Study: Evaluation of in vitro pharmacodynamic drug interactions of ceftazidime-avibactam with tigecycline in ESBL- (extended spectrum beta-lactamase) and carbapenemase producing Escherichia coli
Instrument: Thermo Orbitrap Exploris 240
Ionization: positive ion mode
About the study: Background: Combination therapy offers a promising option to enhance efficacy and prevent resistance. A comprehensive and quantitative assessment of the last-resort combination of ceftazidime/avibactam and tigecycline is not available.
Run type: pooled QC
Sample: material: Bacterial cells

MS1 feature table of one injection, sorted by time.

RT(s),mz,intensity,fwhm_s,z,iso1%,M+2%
728,574.3185,6.0e5,7,1,23,-
729,226.0821,4.3e6,7,1,10,-
729,70.0650,3.6e6,42,1,6,-
729,150.0582,2.9e6,5,-,-,-
729,182.0922,8.9e5,9,-,-,-
730,303.2024,5.8e6,7,1,13,-
730,136.5894,9.7e5,6,-,-,-
730,314.1820,6.6e5,12,2,30,-
730,267.1087,5.7e5,8,-,-,-
732,558.2510,9.0e5,6,1,21,-
732,586.3186,5.9e5,8,1,34,-
732,528.2881,5.5e5,7,1,22,-
733,317.2179,4.1e6,7,1,14,-
733,120.0653,2.4e6,6,-,-,-
733,328.1851,9.8e5,7,-,-,-
733,449.1874,9.5e5,6,1,18,-
733,497.2587,7.9e5,7,-,-,-
733,333.1918,5.7e5,6,-,-,-
733,424.1824,5.4e5,10,1,22,-
734,436.2078,2.6e6,11,2,43,-
734,373.1713,1.2e6,6,-,-,-
737,400.2299,3.9e6,9,1,17,-
737,175.1188,7.4e5,8,-,-,-
737,234.1083,5.9e5,7,-,-,-
738,547.3666,4.1e6,6,1,24,5
738,217.0816,2.0e6,6,1,10,-
738,72.0794,1.3e6,7,-,-,-
738,68.5472,8.9e5,8,-,-,-
738,361.2190,5.8e5,7,1,24,-
739,166.0860,5.0e6,6,-,-,-
739,150.0581,3.1e6,14,-,-,-
739,120.0653,2.5e6,19,-,-,-
739,296.1685,6.4e5,9,-,-,-
740,86.0963,4.2e6,8,-,-,-
740,70.0650,3.0e6,7,-,-,-
740,359.1708,5.6e5,7,2,42,-
741,193.0817,1.8e6,6,-,-,-
741,404.2022,7.1e5,6,-,-,-
742,322.1869,6.1e6,6,1,18,-
742,170.0922,7.8e5,6,-,-,-
743,407.2285,4.9e6,6,1,19,4
743,695.3402,2.1e6,13,2,66,-
743,561.7798,7.7e5,12,-,-,-
743,310.1869,6.4e5,6,-,-,-
744,365.1849,1.4e6,6,1,14,-
744,421.1860,1.2e6,6,1,17,-
744,442.2404,6.0e5,6,-,-,-
745,156.0765,5.7e6,4,1,7,-
745,460.3125,4.2e6,8,1,21,3
745,343.2086,7.5e5,6,-,-,-
746,267.1337,2.2e6,6,1,13,-
746,767.4030,1.0e6,8,1,33,-
746,74.0599,9.2e5,34,-,-,-
746,388.2301,5.8e5,6,-,-,-
746,362.1555,3.7e6,6,1,16,-
746,136.5893,1.9e6,3,-,-,-
746,241.0818,1.2e6,6,1,12,-
746,133.5841,1.1e6,6,-,-,-
746,542.2562,1.1e6,6,-,-,-
746,299.0846,8.7e5,6,1,15,-
746,553.1982,6.6e5,5,-,-,-
746,389.2140,5.5e5,7,-,-,-
746,384.2056,5.4e5,8,2,53,-
747,176.0552,2.2e6,6,-,-,-
747,226.1548,8.3e5,9,1,15,-
747,429.2452,8.1e5,10,1,16,-
747,525.7693,6.8e5,17,2,58,-
747,102.0548,6.7e5,371,-,-,-
748,278.6634,2.0e6,7,2,23,-
748,497.2588,1.1e6,14,2,59,-
748,161.1283,1.1e6,6,-,-,-
748,267.1580,8.4e5,11,-,-,-
748,556.3194,6.7e5,6,1,22,-
748,88.0391,5.5e5,9,-,-,-
749,166.0861,4.8e6,8,-,-,-
749,227.1137,1.9e6,9,1,11,-
749,84.0806,5.7e5,10,-,-,-
750,294.1808,5.2e6,6,1,16,-
750,70.0650,3.4e6,15,-,-,-
750,70.0638,6.9e5,8,-,-,-
750,449.1874,5.5e5,6,-,-,-
751,150.0581,3.0e6,24,-,-,-
751,175.1188,2.7e6,7,1,9,-
751,273.1686,2.0e6,6,-,-,-
751,378.1504,2.0e6,6,1,15,-
751,137.0910,1.1e6,6,-,-,-
752,191.0661,1.7e6,5,-,-,-
752,246.1722,1.3e6,6,-,-,-
753,490.2503,6.9e5,9,-,-,-
753,382.1718,6.5e5,15,1,31,-
754,228.1705,3.4e6,8,1,13,-
754,372.2238,3.2e6,10,1,16,-
754,90.0548,3.2e6,15,-,-,-
754,72.0806,2.9e6,57,-,-,-
754,247.1784,2.6e6,8,1,8,-
754,562.2774,1.2e6,11,2,66,-
754,72.0794,1.1e6,8,-,-,-
754,147.1126,9.2e5,11,-,-,-
754,129.1021,7.6e5,12,-,-,-
754,491.3546,5.7e5,6,1,24,-
754,61.5457,5.5e5,8,-,-,-
755,217.0817,4.8e6,6,1,9,-
755,235.0923,2.9e6,6,-,-,-
755,517.7719,2.3e6,6,2,42,-
755,403.2296,1.1e6,6,1,22,-
756,404.2024,2.0e6,6,1,21,-
756,348.1398,1.0e6,6,1,13,-
756,360.1397,7.5e5,5,1,12,-
757,303.2023,9.8e5,7,1,17,-
758,192.0864,4.5e6,9,1,8,-
758,373.1713,7.1e5,6,-,-,-
759,415.2112,6.2e5,8,2,45,-
760,120.0653,2.3e6,9,-,-,-
760,386.2394,6.9e5,8,1,22,-
761,532.2669,9.0e5,10,2,59,-
761,314.1707,6.8e5,8,1,19,-
762,425.2614,2.9e6,11,1,19,-
762,395.2033,1.5e6,7,1,17,-
762,334.1794,1.4e6,10,2,34,-
762,157.1082,9.8e5,5,2,18,-
762,519.2590,7.1e5,15,2,54,-
762,245.1129,6.6e5,10,1,15,-
763,166.0860,4.9e6,9,-,-,-
763,402.1866,4.6e6,9,1,20,3
763,90.0548,3.0e6,9,1,5,-
763,456.7242,6.0e5,8,2,42,-
764,188.1755,3.5e6,7,1,9,-
764,386.1318,1.0e6,9,1,17,-
764,483.2430,9.6e5,16,2,46,-
764,247.1396,5.7e5,6,-,-,-
765,411.2233,5.1e6,9,1,23,-
765,329.1927,7.5e5,9,1,16,-
765,727.8876,7.3e5,16,2,86,-
766,347.2284,7.7e5,9,1,16,-
767,226.1548,5.0e6,7,1,12,-
767,70.0650,3.6e6,23,-,-,-
767,90.0548,3.1e6,12,-,-,-
767,70.0637,1.5e6,7,-,-,-
767,235.0923,1.5e6,8,-,-,-
767,506.2448,9.2e5,6,1,30,-
767,487.3230,6.9e5,6,1,22,-
767,84.0806,6.5e5,5,-,-,-
767,61.0417,5.7e5,7,-,-,-
767,167.0894,5.7e5,60,-,-,-
768,245.1627,2.9e6,7,-,-,-
768,407.1954,2.4e6,7,1,18,-
768,122.5862,9.9e5,7,-,-,-
769,333.2128,5.9e6,7,1,13,-
769,244.1573,2.1e6,5,-,-,-
769,415.2185,8.2e5,6,1,19,-
769,303.1117,8.1e5,8,1,16,-
769,271.1033,7.2e5,7,-,-,-
769,227.1388,5.9e5,17,-,-,-
770,421.1860,2.2e6,6,1,19,-
770,267.1085,1.3e6,8,1,12,-
770,262.1393,7.1e5,7,1,22,16
770,86.0963,3.7e6,32,-,-,-
770,118.0861,3.4e6,6,-,-,-
770,367.1973,1.5e6,6,1,21,-
770,532.2829,8.4e5,6,1,17,-
770,590.7879,6.3e5,12,1,24,-
771,166.0860,4.5e6,4,-,-,-
771,393.1799,7.0e5,6,1,18,-
773,212.0664,6.3e5,8,-,-,-
774,245.0766,1.4e6,6,1,9,-
776,386.2143,2.1e6,6,1,16,-
776,311.1233,1.2e6,6,1,17,-
776,374.2143,1.2e6,6,-,-,-
776,416.7477,6.9e5,7,2,41,-
777,310.1870,4.4e6,5,1,14,-
777,90.0548,2.9e6,9,-,-,-
777,227.1136,1.3e6,6,1,11,-
777,221.0765,1.0e6,6,-,-,-
777,278.1528,8.3e5,5,-,-,-
778,285.2029,1.4e6,6,-,-,-
779,364.1345,9.3e5,6,-,-,-
780,130.0973,1.9e6,8,-,-,-
781,523.3414,5.8e6,5,1,17,-
781,157.1081,2.1e6,6,1,6,-
781,697.4525,2.0e6,5,1,25,-
781,529.3617,6.5e5,4,-,-,-
781,70.0636,5.4e5,7,-,-,-
781,228.4167,5.4e5,6,-,-,-
782,175.1147,5.8e6,5,-,-,-
782,175.1235,5.2e6,7,-,-,-
782,175.1121,2.4e6,6,-,-,-
782,60.0555,1.2e6,6,-,-,-
782,355.2501,1.1e6,6,-,-,-
782,175.1093,9.8e5,7,-,-,-
782,180.1352,9.3e5,7,-,-,-
782,371.2119,5.8e5,6,-,-,-
782,175.1512,1.5e6,6,-,-,-
782,175.1106,1.3e6,6,-,-,-
782,197.1005,1.2e6,8,-,-,-
782,512.2930,6.5e5,6,-,-,-
783,70.0650,3.6e6,17,-,-,-
783,399.2379,2.5e6,9,1,18,-
783,112.0867,5.7e5,10,-,-,-
784,115.0864,5.8e5,19,-,-,-
785,150.0581,2.7e6,18,-,-,-
785,171.1490,9.1e5,7,-,-,-
785,176.1254,5.4e5,5,-,-,-
786,633.3379,6.0e5,8,1,25,-
787,285.0842,1.4e6,9,1,10,-
787,416.2248,8.6e5,11,1,21,-
787,201.1106,8.2e5,6,2,14,-
788,401.2139,1.1e6,6,1,17,-
789,150.0581,2.8e6,19,-,-,-
789,156.0765,1.6e6,50,-,-,-
789,416.1659,9.2e5,7,1,23,-
789,479.7237,7.5e5,8,2,49,-
789,311.1730,7.3e5,4,-,-,-
789,429.2452,6.3e5,6,1,26,-
789,427.7089,5.4e5,7,2,37,-
790,166.0860,4.7e6,7,-,-,-
790,372.2237,6.2e5,10,1,39,-
790,239.1136,5.5e5,6,-,-,-
791,72.0806,2.5e6,18,-,-,-
791,303.1118,2.3e6,6,1,15,-
791,84.0791,7.0e5,6,-,-,-
791,569.7591,5.8e5,8,-,-,-
791,192.0864,5.4e5,7,-,-,-
792,244.1653,5.5e6,18,1,13,-
792,90.0548,3.1e6,17,-,-,-
792,475.2614,5.4e5,7,-,-,-
793,130.0860,5.2e6,3,-,-,-
794,512.2821,1.3e6,9,1,24,-
794,569.7769,9.9e5,10,2,62,-
794,256.6448,9.2e5,6,-,-,-
794,373.2319,7.1e5,6,2,44,-
794,153.1326,3.0e6,3,-,-,-
794,272.1714,2.2e6,16,1,13,-
794,147.1079,2.1e6,10,-,-,-
794,358.2080,1.6e6,12,-,-,-
794,213.0980,1.5e6,8,-,-,-
794,240.1704,7.4e5,4,-,-,-
794,258.1942,6.4e5,4,-,-,-
795,147.1077,2.8e6,6,-,-,-
795,70.0650,2.8e6,5,-,-,-
795,346.2081,2.6e6,7,1,18,-
795,157.1082,1.7e6,6,2,12,-
795,284.1714,9.1e5,17,-,-,-
795,130.0824,7.8e5,4,-,-,-
795,501.3753,7.5e5,7,-,-,-
795,286.1506,7.3e5,6,-,-,-
796,130.0888,1.5e6,8,-,-,-
796,130.0832,1.3e6,6,-,-,-
796,477.2703,7.7e5,6,1,31,-
796,228.4166,6.4e5,12,-,-,-
797,148.1096,4.5e6,7,1,9,-
797,136.1062,1.9e6,8,-,-,-
797,418.2041,6.6e5,4,-,-,-
798,173.1282,1.3e6,14,-,-,-
798,101.1072,1.2e6,7,-,-,-
798,269.1493,1.1e6,7,-,-,-
798,317.1928,8.0e5,8,-,-,-
798,131.0831,7.9e5,8,-,-,-
799,439.2182,3.2e6,6,1,23,-
799,371.2319,1.8e6,11,-,-,-
799,147.1184,1.0e6,6,-,-,-
799,373.2078,5.8e5,7,-,-,-
800,225.1265,5.5e6,12,1,9,-
800,104.1262,3.6e6,10,-,-,-
800,147.1156,3.3e6,5,-,-,-
800,542.2925,1.5e6,9,1,23,-
800,147.0881,1.4e6,8,-,-,-
800,69.0697,5.9e5,9,-,-,-
801,277.1390,2.8e6,6,1,12,-
802,290.1455,2.1e6,6,1,16,-
802,147.1374,7.6e5,9,-,-,-
802,459.2668,6.6e5,7,-,-,-
802,104.1199,5.4e5,9,-,-,-
803,103.1219,1.2e6,7,-,-,-
803,396.2364,7.4e5,10,2,40,-
804,333.2128,5.2e6,7,1,20,-
804,375.2234,4.2e6,7,1,17,-
805,262.1395,6.5e6,6,1,13,-
805,490.2501,3.3e6,6,1,21,-
805,331.2084,1.5e6,7,1,16,-
805,695.3274,1.0e6,12,2,67,-
805,388.2187,7.3e5,12,1,21,-
806,507.2773,2.7e6,11,2,50,-
806,557.3033,2.6e6,8,1,28,5
806,376.2186,6.6e5,6,-,-,-
806,218.1497,2.2e6,7,1,12,-
806,494.3079,7.6e5,13,1,33,-
806,662.3113,6.0e5,19,-,-,-
807,205.1181,5.6e5,6,-,-,-
807,445.2400,5.5e5,8,-,-,-
808,72.0806,2.2e6,24,-,-,-
808,247.6578,5.8e5,7,-,-,-
808,539.7724,5.5e5,8,2,41,-
809,285.2030,3.3e6,7,1,13,-
809,249.0451,2.1e6,7,-,-,-
809,241.0309,1.1e6,7,-,-,-
809,245.0380,1.0e6,7,-,-,-
809,258.1446,7.4e5,6,-,-,-
810,87.0996,2.3e6,7,-,-,-
811,304.1613,1.7e6,7,1,13,-
811,143.1052,8.2e5,7,-,-,-
811,278.6508,7.1e5,7,2,23,-
812,166.0860,4.4e6,19,-,-,-
812,304.1743,7.8e5,7,-,-,-
813,329.1928,6.0e5,7,-,-,-
814,90.0548,2.9e6,20,-,-,-
814,150.0581,2.6e6,19,-,-,-
815,213.0981,6.4e6,7,1,8,-
816,690.3118,1.1e6,11,2,65,-
816,555.2768,8.4e5,8,1,27,-
816,526.2432,8.1e5,9,2,46,-
816,251.1914,6.8e5,8,2,34,-
817,290.1456,1.2e6,6,-,-,-
817,289.1867,9.1e5,7,1,14,-
818,397.2555,3.0e6,9,1,20,-
818,501.3754,1.1e6,11,1,30,-
818,427.7091,1.0e6,12,2,46,-
818,243.1086,1.0e6,9,1,11,12
818,277.1391,1.0e6,6,1,12,-
819,409.7524,6.6e5,11,2,45,-
819,360.1987,8.0e5,7,1,14,-
820,247.1532,8.8e5,6,-,-,-
820,354.1769,8.6e5,7,1,19,-
820,267.1085,5.7e5,6,-,-,-
820,507.7514,5.6e5,11,2,49,-
821,115.0864,6.3e6,4,-,-,-
821,276.1552,2.1e6,6,1,10,-
822,84.0806,1.7e6,30,-,-,-
824,490.2501,2.3e6,6,1,23,-
824,421.2116,6.0e5,14,2,56,-
825,70.0650,6.2e6,9,1,6,-
825,301.2231,3.2e6,15,1,16,-
825,262.1395,3.1e6,6,1,12,-
826,481.3162,7.0e5,6,-,-,-
827,129.1021,4.3e6,9,-,-,-
827,258.1942,8.8e5,7,1,12,-
827,240.1706,8.2e5,8,1,15,-
828,588.4071,3.2e6,7,1,33,6
829,118.0861,3.1e6,12,-,-,-
829,294.7073,3.0e6,8,2,30,-
829,72.0806,2.2e6,13,-,-,-
829,120.0653,2.1e6,18,-,-,-
830,130.0861,4.9e6,5,-,-,-
830,266.1659,7.4e5,6,2,20,-
830,439.1950,6.6e5,7,2,39,-
830,526.2978,6.6e5,9,1,25,-
831,450.7118,7.1e5,6,2,36,-
831,374.2143,6.3e5,8,-,-,-
831,243.1086,1.9e6,7,1,12,-
831,577.7748,8.0e5,13,2,52,-
832,150.0581,2.6e6,6,-,-,-
832,103.1228,1.8e6,22,-,-,-
832,512.2822,8.7e5,13,1,25,-
833,425.2616,4.2e6,10,1,21,3
833,277.1634,9.1e5,10,1,9,-
834,213.1345,1.3e6,10,2,23,-
834,218.1552,7.3e5,12,-,-,-
834,425.2140,7.1e5,6,1,17,-
834,390.2092,6.4e5,8,-,-,-
835,200.1392,2.0e6,7,1,11,-
835,436.1986,6.4e5,7,2,31,-
836,690.3117,2.3e6,15,2,74,-
836,219.1471,1.1e6,13,1,13,-
836,467.7056,7.6e5,7,2,47,-
836,240.1315,6.5e5,12,-,-,-
837,360.1986,1.3e6,6,1,12,-
837,479.2224,6.2e5,7,2,49,-
842,201.1232,2.6e6,8,1,12,-
842,166.0861,4.4e6,23,-,-,-
842,118.0861,3.1e6,29,-,-,-
842,72.0806,2.2e6,6,-,-,-
842,120.0654,2.1e6,26,-,-,-
842,74.0599,7.7e5,6,-,-,-
842,577.2819,6.1e5,7,1,19,-
843,294.1479,5.0e6,10,1,11,5
843,724.3723,5.5e5,18,1,31,-
844,70.0650,2.9e6,21,-,-,-
844,150.0581,2.4e6,12,-,-,-
846,334.1605,8.0e5,6,1,19,-
846,230.1497,7.6e5,12,-,-,-
847,371.0248,9.6e5,8,-,-,-
847,74.0599,7.1e5,5,-,-,-
847,489.2411,6.5e5,7,-,-,-
848,88.0392,2.9e6,10,1,4,-
848,393.1985,7.4e5,7,2,31,-
848,290.1457,6.4e5,6,-,-,-
848,405.1978,6.2e5,6,-,-,-
849,405.2089,8.7e5,7,1,19,-
849,503.3183,8.4e5,7,1,30,-
849,252.1629,7.8e5,7,2,19,-
850,192.0865,1.4e6,20,1,10,-
850,256.6449,7.1e5,8,2,20,-
852,361.1828,3.9e6,6,1,14,-
852,150.0582,2.2e6,5,-,-,-
852,303.1773,8.5e5,9,1,12,-
853,425.2140,3.1e6,6,1,19,-
853,275.1712,1.0e6,6,1,11,-
854,333.1402,6.5e5,6,1,21,-
855,718.8646,2.0e6,15,2,77,-
855,262.1396,1.1e6,6,1,12,-
855,532.2721,6.9e5,6,1,23,-
